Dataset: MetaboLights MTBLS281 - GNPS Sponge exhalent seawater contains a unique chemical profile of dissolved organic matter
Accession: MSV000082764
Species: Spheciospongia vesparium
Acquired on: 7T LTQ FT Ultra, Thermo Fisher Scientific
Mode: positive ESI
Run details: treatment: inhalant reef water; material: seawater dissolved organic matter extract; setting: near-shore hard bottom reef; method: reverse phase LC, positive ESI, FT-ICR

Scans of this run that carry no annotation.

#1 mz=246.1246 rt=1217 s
186.037 31
187.147 11
199.039 8
200.058 5
204.105 6
214.001 100
215.065 6
218.156 6
227.997 21
231.145 10

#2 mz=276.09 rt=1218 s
176.189 9
182.077 11
215.178 9
230.128 18
230.996 9
234.213 21
247.293 8
248.161 13
257.141 31
258.037 100

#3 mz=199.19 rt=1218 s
81.973 17
82.904 20
84.030 17
98.041 24
122.080 19
137.866 16
156.957 41
157.834 16
171.044 34
180.959 100

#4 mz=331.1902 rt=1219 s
216.146 4
268.024 3
270.195 6
272.119 4
286.243 9
296.183 9
304.176 3
313.261 6
314.174 100
315.110 7

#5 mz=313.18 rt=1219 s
253.153 10
255.120 6
257.273 6
267.167 15
269.150 7
271.170 5
277.081 8
281.092 6
285.211 10
295.131 100

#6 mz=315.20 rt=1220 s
216.863 9
231.138 9
241.083 18
245.256 9
251.073 10
258.951 9
269.167 37
279.267 9
283.193 9
297.092 100

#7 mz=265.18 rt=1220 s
187.221 6
205.164 9
206.953 5
219.188 7
222.995 7
229.038 11
233.015 5
237.187 8
247.096 100
248.123 7

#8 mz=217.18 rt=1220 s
147.073 15
155.022 10
161.122 12
171.112 12
175.016 38
176.037 10
181.226 13
189.048 32
199.060 100
200.078 24

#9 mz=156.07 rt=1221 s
59.952 5
95.862 7
97.015 8
110.004 53
112.895 7
113.929 90
126.004 7
127.911 17
137.952 100
139.086 6

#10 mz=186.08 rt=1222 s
95.936 4
114.011 5
116.136 7
125.954 24
126.936 5
130.117 6
138.039 5
140.014 5
143.998 34
167.967 100

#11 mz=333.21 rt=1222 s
231.168 7
255.060 6
269.121 12
273.214 6
287.235 13
289.243 6
297.113 16
305.010 7
315.065 100
316.187 5

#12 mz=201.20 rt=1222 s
70.962 24
84.934 26
86.031 24
130.141 36
131.088 29
145.059 26
159.067 82
164.949 24
173.020 46
183.127 100

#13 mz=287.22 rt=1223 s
211.076 4
227.072 8
229.239 5
231.103 7
241.118 11
245.147 11
251.125 9
259.106 7
269.145 100
270.226 5

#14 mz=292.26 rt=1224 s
219.172 100
232.224 4
246.105 15
248.212 5
256.135 5
260.121 7
263.986 7
265.091 4
274.155 56
275.074 10

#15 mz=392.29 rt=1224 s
149.075 22
150.011 8
280.095 7
346.245 9
347.202 8
356.055 13
357.269 10
360.242 7
374.173 100
375.054 21

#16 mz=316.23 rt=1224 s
140.087 8
156.064 6
239.301 9
270.154 13
271.175 8
272.223 6
274.257 61
279.978 6
298.228 100
299.083 14

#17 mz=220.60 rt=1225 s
161.059 35
175.208 24
176.099 19
177.058 21
178.047 25
179.056 27
192.154 22
193.147 16
202.142 100
203.002 99

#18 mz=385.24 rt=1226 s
282.975 7
293.251 6
321.284 11
339.073 22
340.211 11
341.143 6
343.327 11
349.236 11
353.224 7
367.044 100

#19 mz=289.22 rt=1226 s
87.917 15
106.014 89
107.075 13
227.112 49
228.168 25
233.263 10
243.150 23
245.150 11
261.153 14
271.057 100

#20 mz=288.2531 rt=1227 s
87.927 17
105.932 100
227.183 52
270.174 20

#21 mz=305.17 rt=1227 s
187.031 4
207.167 5
243.172 15
245.125 6
249.131 7
259.155 16
261.067 8
269.099 8
287.093 100
288.040 4

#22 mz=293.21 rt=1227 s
219.142 24
220.113 14
229.258 4
237.185 8
247.021 10
249.283 5
257.004 11
265.163 9
275.144 100
276.166 8

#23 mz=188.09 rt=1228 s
111.070 13
125.942 73
127.981 18
142.114 16
144.065 10
146.154 11
152.124 12
156.077 11
170.010 100
173.083 9

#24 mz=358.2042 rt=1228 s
215.068 5
232.202 14
312.103 100
339.179 3
340.084 47
341.112 4

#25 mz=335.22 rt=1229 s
261.165 4
271.190 7
275.127 4
289.185 10
291.297 6
299.186 20
303.110 5
307.289 4
317.104 100
317.993 6

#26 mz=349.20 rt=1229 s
220.995 5
285.182 6
289.182 7
303.251 22
304.252 10
305.204 9
313.249 16
321.168 6
331.140 100
332.179 11

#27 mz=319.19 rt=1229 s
135.080 3
235.098 10
245.246 3
255.143 6
259.035 5
273.079 33
277.001 4
283.093 12
301.166 100
302.134 4

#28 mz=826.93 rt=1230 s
451.080 75
478.333 56
501.273 74
693.096 74
714.167 61
762.223 62
762.968 65
780.335 65
808.410 70
809.175 100

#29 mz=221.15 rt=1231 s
119.057 10
133.106 19
145.078 4
161.037 100
175.063 15
177.049 7
179.049 21
185.068 14
193.199 6
203.059 45

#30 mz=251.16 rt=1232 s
135.033 4
163.138 4
180.991 12
182.063 100
191.122 6
204.991 5
215.153 5
222.988 5
233.054 25
